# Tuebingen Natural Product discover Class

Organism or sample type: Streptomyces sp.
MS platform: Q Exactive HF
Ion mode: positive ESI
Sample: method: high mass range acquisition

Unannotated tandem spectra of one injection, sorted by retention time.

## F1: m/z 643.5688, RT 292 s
m/z	Height
58.066	10
91.055	30
212.237	18
304.299	100

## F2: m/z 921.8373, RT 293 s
m/z	Height
91.055	30
212.237	20
218.992	17
303.343	4
304.299	100

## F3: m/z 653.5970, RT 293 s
m/z	Height
58.066	11
91.055	32
212.237	20
304.299	100

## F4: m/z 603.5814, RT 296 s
m/z	Height
58.066	10
91.055	26
212.237	18
304.299	100

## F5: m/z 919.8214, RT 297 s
m/z	Height
91.055	24
212.238	17
218.981	10
219.007	4
303.321	5
304.260	5
304.299	100

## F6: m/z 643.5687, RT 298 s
m/z	Height
58.066	11
91.055	28
212.237	17
304.299	100

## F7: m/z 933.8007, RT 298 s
m/z	Height
91.055	28
212.237	17
304.299	100

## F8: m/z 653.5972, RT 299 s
m/z	Height
58.066	11
91.055	29
212.237	18
304.299	100

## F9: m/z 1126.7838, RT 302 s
m/z	Height
91.055	28
212.237	15
218.993	14
304.299	100

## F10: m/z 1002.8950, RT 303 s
m/z	Height
91.055	20
212.238	16
303.338	5
304.299	100

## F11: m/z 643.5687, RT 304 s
m/z	Height
58.066	11
91.055	30
212.237	19
304.299	100

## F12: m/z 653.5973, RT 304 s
m/z	Height
58.066	13
91.055	36
212.237	21
304.299	100

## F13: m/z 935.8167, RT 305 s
m/z	Height
91.055	30
212.237	16
304.299	100
305.303	10
306.305	5

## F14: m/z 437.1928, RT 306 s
m/z	Height
70.066	9
81.070	5
93.037	5
112.087	7
116.071	5
158.092	13
169.027	5
175.119	15
258.891	5
303.116	10
303.308	9
303.346	10
437.193	100

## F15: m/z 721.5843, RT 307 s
m/z	Height
58.066	13
91.055	32
212.237	19
218.980	19
304.299	100

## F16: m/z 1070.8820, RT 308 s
m/z	Height
91.055	21
212.237	15
303.335	6
304.299	100

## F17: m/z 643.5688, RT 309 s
m/z	Height
58.066	11
91.055	29
212.237	20
304.299	100

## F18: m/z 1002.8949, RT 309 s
m/z	Height
91.055	16
212.237	15
304.299	100

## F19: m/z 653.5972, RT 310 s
m/z	Height
58.066	11
91.055	29
212.237	18
304.299	100

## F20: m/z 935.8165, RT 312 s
m/z	Height
91.055	25
212.237	18
304.299	100

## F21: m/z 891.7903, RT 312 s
m/z	Height
91.055	29
212.237	18
304.299	100

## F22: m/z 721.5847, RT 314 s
m/z	Height
58.066	11
91.055	32
212.238	17
218.965	15
218.991	6
303.319	7
304.299	100
318.907	4

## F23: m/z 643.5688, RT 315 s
m/z	Height
58.066	10
91.055	27
212.237	18
304.299	100

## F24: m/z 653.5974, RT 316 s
m/z	Height
58.066	12
91.055	31
212.237	19
304.299	100

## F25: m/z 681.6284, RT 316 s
m/z	Height
58.066	25
91.055	63
212.237	19
240.268	21
304.299	100
332.330	98

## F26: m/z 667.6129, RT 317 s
m/z	Height
58.066	20
91.055	61
212.237	15
218.972	15
226.253	20
304.299	100
318.315	100

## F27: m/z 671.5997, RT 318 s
m/z	Height
58.066	22
91.055	58
176.128	4
212.237	18
219.111	10
240.268	18
304.260	5
304.300	100
332.285	4
332.331	91

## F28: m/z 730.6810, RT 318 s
m/z	Height
58.066	11
91.055	27
240.268	17
332.331	100

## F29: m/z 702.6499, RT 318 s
m/z	Height
58.066	22
91.055	64
92.058	8
125.086	5
151.038	5
212.237	19
218.976	26
240.267	15
241.271	11
303.341	5
304.300	100
332.331	66
333.333	78
381.198	4

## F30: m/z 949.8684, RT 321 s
m/z	Height
91.055	28
240.268	19
332.331	100

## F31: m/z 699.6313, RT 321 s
m/z	Height
58.066	12
91.055	29
240.268	20
332.331	100

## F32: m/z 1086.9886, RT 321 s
m/z	Height
91.055	18
240.268	14
332.285	4
332.330	100

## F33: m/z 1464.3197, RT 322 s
m/z	Height
218.978	9
240.268	14
332.285	4
332.331	100
333.334	31

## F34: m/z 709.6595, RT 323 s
m/z	Height
58.066	14
91.055	33
240.268	20
332.330	100

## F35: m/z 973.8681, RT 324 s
m/z	Height
91.055	28
240.268	19
332.330	100

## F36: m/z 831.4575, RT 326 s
m/z	Height
321.117	7
392.154	12
413.189	7
450.209	6
459.195	19
512.224	6
530.232	14
587.254	100
589.267	7
601.270	13
687.307	5
813.448	44
831.457	55

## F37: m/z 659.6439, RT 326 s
m/z	Height
58.066	11
91.055	28
240.268	19
332.331	100

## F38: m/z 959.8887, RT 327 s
m/z	Height
91.055	28
240.268	19
332.330	100

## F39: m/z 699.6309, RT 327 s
m/z	Height
58.066	11
91.055	30
240.268	19
332.331	100

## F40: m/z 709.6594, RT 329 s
m/z	Height
58.066	12
91.055	30
240.268	18
332.330	100

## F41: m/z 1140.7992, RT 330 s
m/z	Height
91.055	27
240.268	18
332.331	100

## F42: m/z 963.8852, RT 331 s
m/z	Height
91.055	48
92.058	9
240.268	25
241.271	12
332.331	100
333.334	75
334.337	21

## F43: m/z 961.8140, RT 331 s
m/z	Height
91.055	33
240.268	21
332.330	100

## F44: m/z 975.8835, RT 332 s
m/z	Height
91.055	31
240.268	20
332.330	100
333.333	15
334.336	4

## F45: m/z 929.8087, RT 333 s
m/z	Height
91.055	33
240.268	20
332.331	100

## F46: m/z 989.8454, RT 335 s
m/z	Height
91.055	64
240.268	21
268.299	19
332.331	100
346.346	8
360.362	93

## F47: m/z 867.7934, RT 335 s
m/z	Height
91.055	32
218.977	6
240.268	17
332.331	100

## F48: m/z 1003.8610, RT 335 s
m/z	Height
91.055	58
240.268	19
268.299	20
332.330	100
360.362	100

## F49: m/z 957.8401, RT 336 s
m/z	Height
91.055	59
240.268	17
268.300	22
303.308	4
332.286	4
332.331	96
360.362	100

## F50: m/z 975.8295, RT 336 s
m/z	Height
91.055	62
212.236	8
240.267	16
268.300	12
303.306	4
303.342	10
304.299	46
332.286	4
332.331	100
360.362	56

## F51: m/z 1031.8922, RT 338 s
m/z	Height
91.055	33
268.299	21
360.362	100

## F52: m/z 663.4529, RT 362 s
m/z	Height
57.071	26
251.046	4
327.078	43
383.140	53
439.203	68
495.265	100
551.328	36
607.391	8

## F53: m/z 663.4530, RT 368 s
m/z	Height
57.071	25
327.077	39
383.140	47
439.203	63
495.265	100
551.328	37
607.390	8

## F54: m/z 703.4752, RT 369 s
m/z	Height
74.097	21
138.029	4
207.099	20
211.057	7
263.125	16
335.146	13
335.219	6
377.194	4
391.210	4
423.236	5
435.235	8
445.257	5
446.261	4
447.235	100
463.266	18
487.266	29
503.302	5
527.293	5
557.343	14
573.335	6
575.356	29
615.380	5

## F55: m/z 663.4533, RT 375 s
m/z	Height
57.071	26
327.078	44
383.140	52
439.203	60
495.265	100
551.328	42
607.389	10
663.463	7

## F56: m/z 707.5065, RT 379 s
m/z	Height
57.070	7
67.055	4
138.029	6
139.036	4
207.099	16
211.057	7
263.125	16
295.149	5
322.138	5
335.145	11
363.173	4
377.189	5
423.236	12
435.235	11
447.234	100
559.360	23
577.372	44

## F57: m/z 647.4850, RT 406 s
m/z	Height
79.016	7
95.010	6
138.029	30
139.036	7
198.049	13
211.057	35
218.991	9
267.120	5
281.135	5
295.152	5
335.220	9
407.276	58
421.292	15
449.324	5
463.339	18
507.367	10
517.384	6
518.393	21
519.365	12
559.396	100
629.474	15
647.480	77

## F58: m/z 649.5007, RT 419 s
m/z	Height
79.016	7
138.029	44
139.036	7
155.031	7
198.050	19
207.099	9
211.057	46
223.130	5
225.073	6
230.041	5
253.105	6
295.150	9
303.329	5
335.255	8
407.276	37
421.289	6
507.364	9
519.365	100
533.378	8
547.394	5
631.490	20
649.500	17

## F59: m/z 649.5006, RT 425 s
m/z	Height
207.099	10
263.124	11
303.335	12
313.270	4
519.365	100
597.874	5
631.487	5

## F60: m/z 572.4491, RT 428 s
m/z	Height
57.070	14
74.097	100
218.978	4
219.004	11

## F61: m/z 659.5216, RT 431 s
m/z	Height
174.832	3
177.966	3
218.983	16
321.239	10
523.703	3
659.521	100

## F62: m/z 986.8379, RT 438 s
m/z	Height
74.097	100
218.997	14
371.163	14
372.163	7

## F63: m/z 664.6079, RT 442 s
m/z	Height
57.070	18
71.086	5
74.097	100
218.995	12
